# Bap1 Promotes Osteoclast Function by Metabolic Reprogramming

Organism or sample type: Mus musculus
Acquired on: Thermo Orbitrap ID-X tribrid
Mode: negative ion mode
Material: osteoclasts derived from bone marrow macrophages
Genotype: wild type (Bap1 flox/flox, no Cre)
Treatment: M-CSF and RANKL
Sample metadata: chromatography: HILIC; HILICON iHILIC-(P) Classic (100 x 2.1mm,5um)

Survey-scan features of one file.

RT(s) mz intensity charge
11 93.035 1.1e4 -
11 85.004 1.0e4 -
11 117.019 9.0e3 -
11 137.024 7.7e3 -
11 125.900 7.6e3 -
11 212.835 7.0e3 -
11 100.040 6.8e3 -
11 103.015 6.7e3 -
11 270.813 6.4e3 -
11 125.899 6.0e3 -
11 214.833 5.9e3 -
11 103.004 4.4e3 -
11 127.897 3.5e3 -
11 125.024 3.5e3 -
11 107.050 3.3e3 -
11 109.030 2.9e3 -
11 108.057 2.8e3 -
11 108.045 2.7e3 -
11 153.031 2.6e3 -
11 172.063 2.5e3 -
11 144.057 2.5e3 -
11 133.052 2.4e3 -
11 216.831 2.3e3 -
11 120.045 2.2e3 -
11 151.040 2.1e3 -
11 99.007 1.9e3 -
11 126.056 1.8e3 -
11 138.056 1.8e3 -
11 153.067 1.6e3 -
13 95.980 3.5e4 -
13 88.040 1.8e4 -
13 93.001 1.6e4 -
13 154.947 1.6e4 -
13 99.045 5.2e3 -
13 98.967 2.7e3 -
13 111.009 2.2e3 -
13 205.867 2.0e3 -
13 140.035 2.0e3 -
13 87.020 1.8e3 -
15 83.025 3.4e4 -
15 128.035 3.3e4 -
15 132.929 2.3e4 -
15 87.009 1.3e4 -
15 198.954 1.2e4 -
15 123.902 9.7e3 -
15 116.035 9.5e3 -
15 94.030 3.2e3 -
17 93.010 3.0e4 1
17 89.024 2.2e4 -
17 117.929 1.0e4 -
17 156.067 2.6e3 -
17 115.076 2.5e3 -
17 196.903 2.5e3 -
17 380.904 2.3e3 -
17 138.987 2.2e3 -
17 201.077 1.8e3 -
17 396.864 1.6e3 -
17 77.970 1.5e3 -
19 76.970 3.7e4 -
19 99.926 1.7e4 -
19 232.925 5.1e3 -
19 93.019 4.1e3 -
19 168.050 3.7e3 -
19 146.046 3.0e3 -
19 440.873 3.0e3 -
19 100.926 1.6e3 -
20 172.958 2.3e4 -
20 75.009 1.2e4 -
20 88.004 8.5e3 -
20 173.957 2.4e3 -
20 71.014 2.1e3 -
20 166.051 2.1e3 -
20 199.954 1.9e3 -
20 187.061 1.8e3 -
22 83.025 3.3e4 -
22 113.024 3.9e3 -
24 87.009 1.4e4 -
24 110.025 3.9e3 -
26 99.926 1.7e4 -
26 117.929 1.1e4 -
26 102.056 6.0e3 -
26 118.041 3.3e3 -
26 157.050 3.1e3 -
26 173.045 2.5e3 -
26 350.861 1.7e3 -
26 196.904 1.6e3 -
26 160.061 1.5e3 -
26 196.910 1.5e3 -
28 83.025 3.9e4 -
28 258.921 1.5e4 -
28 208.935 5.0e3 -
28 197.958 2.8e3 -
28 144.067 2.2e3 -
28 164.035 2.1e3 -
28 278.929 1.9e3 -
28 115.030 1.5e3 -
28 145.041 1.5e3 -
30 235.954 8.8e3 -
30 169.098 7.7e3 -
30 118.927 3.7e3 -
30 380.906 2.9e3 -
30 129.039 2.2e3 -
30 215.056 2.1e3 -
30 518.847 1.7e3 -
30 245.103 1.6e3 -
30 176.895 1.6e3 -
30 379.909 1.5e3 -
32 195.906 1.5e4 -
32 192.911 5.5e3 -
32 257.925 3.7e3 -
32 298.914 3.6e3 -
32 156.041 2.5e3 -
32 255.241 2.0e3 -
32 199.061 1.9e3 -
34 272.883 2.3e4 -
34 358.880 2.1e3 -
34 87.004 2.0e3 -
34 439.877 1.9e3 -
34 127.076 1.7e3 -
34 260.918 1.6e3 -
36 88.040 1.7e4 -
36 122.025 3.5e3 -
36 155.046 3.0e3 -
36 119.035 2.6e3 -
36 210.932 2.3e3 -
36 158.082 2.1e3 -
36 280.903 2.1e3 -
36 186.114 2.0e3 -
36 115.921 1.8e3 -
36 92.034 1.8e3 -
36 165.067 1.6e3 -
36 141.067 1.5e3 -
38 172.958 2.3e4 -
38 276.932 1.5e4 -
38 336.898 1.1e4 1
38 113.061 5.2e3 -
38 150.056 2.7e3 -
38 259.921 2.2e3 -
38 132.923 1.7e3 -
38 156.005 1.5e3 -
39 275.935 4.0e3 -
39 440.874 3.1e3 -
39 155.947 2.7e3 -
39 136.077 2.2e3 -
39 101.036 2.2e3 -
39 274.881 2.1e3 -
39 184.062 1.4e3 -
41 82.041 7.5e3 -
41 302.928 1.5e3 -
43 154.947 2.7e4 -
43 170.997 7.7e3 -
43 127.015 5.1e3 -
43 96.985 5.1e3 -
43 147.030 4.7e3 -
43 112.040 3.2e3 -
43 277.931 3.0e3 -
43 143.108 3.0e3 -
43 129.030 2.2e3 -
43 113.989 2.0e3 -
43 338.895 1.9e3 -
43 134.061 1.4e3 -
45 117.929 9.4e3 -
45 94.983 7.5e3 -
45 135.971 5.0e3 -
45 140.986 3.9e3 -
45 161.045 3.1e3 -
47 143.035 9.6e3 -
47 120.057 4.9e3 -
49 462.257 3.3e4 -
51 255.088 3.2e4 -
51 115.051 1.4e4 -
51 116.072 1.3e4 -
52 241.181 3.9e4 -
52 277.145 3.7e4 -
52 351.220 3.4e4 -
52 287.223 3.3e4 -
52 309.279 3.0e4 -
52 271.192 2.7e4 -
52 116.025 1.8e4 -
54 287.140 3.4e4 -
54 229.145 3.3e4 -
54 215.165 3.2e4 -
54 227.165 3.1e4 -
54 99.020 2.9e4 -
54 315.253 2.8e4 -
54 267.160 2.6e4 -
54 85.004 2.4e4 -
54 259.192 1.8e4 -
56 263.129 3.6e4 -
56 299.202 3.6e4 -
56 169.123 3.2e4 -
56 96.977 3.2e4 -
56 123.020 3.1e4 -
56 413.277 3.1e4 -
56 74.025 2.7e4 -
56 243.124 2.1e4 -
56 273.134 1.8e4 -
56 259.119 1.5e4 -
56 73.029 1.0e4 -
57 241.145 3.8e4 -
